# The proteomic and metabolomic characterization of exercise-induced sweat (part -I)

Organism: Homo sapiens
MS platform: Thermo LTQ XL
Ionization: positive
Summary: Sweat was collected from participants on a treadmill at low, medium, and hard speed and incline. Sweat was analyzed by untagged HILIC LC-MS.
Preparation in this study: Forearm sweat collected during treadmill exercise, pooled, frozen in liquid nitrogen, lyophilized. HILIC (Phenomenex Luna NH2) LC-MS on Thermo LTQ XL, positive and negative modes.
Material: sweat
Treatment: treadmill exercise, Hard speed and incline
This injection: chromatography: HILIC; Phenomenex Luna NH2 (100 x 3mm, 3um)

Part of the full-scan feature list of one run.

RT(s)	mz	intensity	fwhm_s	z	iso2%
445	134.100	5.1e5	3	-	-
446	133.097	8.5e6	3	-	-
446	115.086	1.4e6	3	-	-
446	116.070	1.1e6	3	-	-
446	285.119	2.9e5	2	-	-
446	70.065	2.3e5	3	-	-
446	156.077	2.2e5	2	-	-
447	87.091	1.9e5	8	-	-
447	186.845	1.3e5	1	-	-
448	75.099	1.4e5	1	-	-
448	90.091	1.7e5	6	-	-
451	72.081	1.3e5	1	-	-
451	73.076	1.4e5	4	-	-
454	87.091	1.8e5	4	-	-
455	90.091	1.8e5	3	-	-
457	86.096	1.3e5	4	-	-
457	90.092	1.6e5	1	-	-
458	70.065	1.4e5	5	-	-
458	75.100	1.6e5	6	-	-
462	133.097	2.0e5	1	-	-
463	186.880	1.8e5	1	-	-
464	90.091	1.3e5	2	-	-
464	72.081	1.5e5	3	-	-
466	186.862	1.8e5	1	-	-
466	90.091	1.7e5	1	-	-
466	139.119	1.6e5	2	-	-
466	186.885	1.5e5	2	-	-
468	75.099	1.7e5	6	-	-
469	186.892	1.6e5	1	-	-
469	186.867	1.6e5	2	-	-
471	87.091	2.3e5	8	-	-
473	86.096	1.7e5	5	-	-
475	116.070	1.6e5	1	-	-
476	75.100	1.7e5	9	-	-
477	90.091	1.7e5	1	-	-
478	86.096	1.4e5	2	-	-
480	124.087	1.5e5	6	-	-
480	139.118	1.4e5	1	-	-
481	186.867	1.9e5	1	-	-
481	75.100	1.8e5	6	-	-
481	72.081	1.6e5	11	-	-
481	86.096	1.4e5	3	-	-
482	116.070	1.7e5	6	-	-
482	186.881	1.7e5	2	-	-
483	90.091	1.8e5	1	-	-
484	186.885	1.4e5	1	-	-
484	115.086	1.8e5	13	-	-
485	87.091	2.3e5	7	-	-
485	124.087	1.5e5	1	-	-
486	90.091	1.8e5	1	-	-
486	86.096	1.5e5	2	-	-
487	75.099	1.9e5	7	-	-
487	116.070	1.8e5	3	-	-
488	72.080	1.3e5	3	-	-
491	186.858	1.6e5	3	-	-
491	116.070	1.7e5	4	-	-
492	87.091	1.9e5	8	-	-
493	115.086	1.5e5	2	-	-
494	151.035	1.5e6	7	-	-
496	110.008	1.6e5	4	-	-
496	153.032	2.1e5	6	-	-
496	75.100	2.0e5	14	-	-
496	124.086	1.8e5	3	-	-
497	186.880	2.1e5	1	-	-
501	186.875	2.1e5	4	-	-
502	86.096	1.6e5	2	-	-
504	186.866	1.9e5	2	-	-
506	139.119	1.4e5	2	-	-
506	90.091	1.4e5	1	-	-
507	86.096	1.6e5	5	-	-
508	90.092	1.4e5	1	-	-
511	75.100	1.6e5	1	-	-
511	186.876	1.8e5	2	-	-
512	73.076	1.4e5	2	-	-
512	124.087	1.4e5	3	-	-
513	186.886	1.7e5	1	-	-
514	115.086	1.7e5	2	-	-
514	116.070	1.9e5	11	-	-
514	90.091	1.7e5	3	-	-
517	186.875	2.0e5	3	-	-
517	87.091	2.4e5	14	-	-
519	86.096	1.6e5	5	-	-
519	186.883	2.2e5	2	-	-
522	90.091	1.5e5	4	-	-
523	116.070	1.7e5	2	-	-
524	74.060	2.9e5	23	-	-
524	115.086	1.3e5	3	-	-
524	195.123	2.6e5	35	-	-
525	75.100	1.7e5	3	-	-
527	86.096	1.6e5	1	-	-
528	90.091	1.5e5	4	-	-
528	116.070	1.9e5	5	-	-
529	86.096	1.7e5	2	-	-
531	88.075	4.9e5	98	-	-
531	87.091	2.3e5	8	-	-
534	186.888	2.1e5	2	-	-
535	90.091	1.7e5	5	-	-
537	116.070	1.7e5	3	-	-
537	86.096	1.4e5	2	-	-
537	75.099	1.5e5	3	-	-
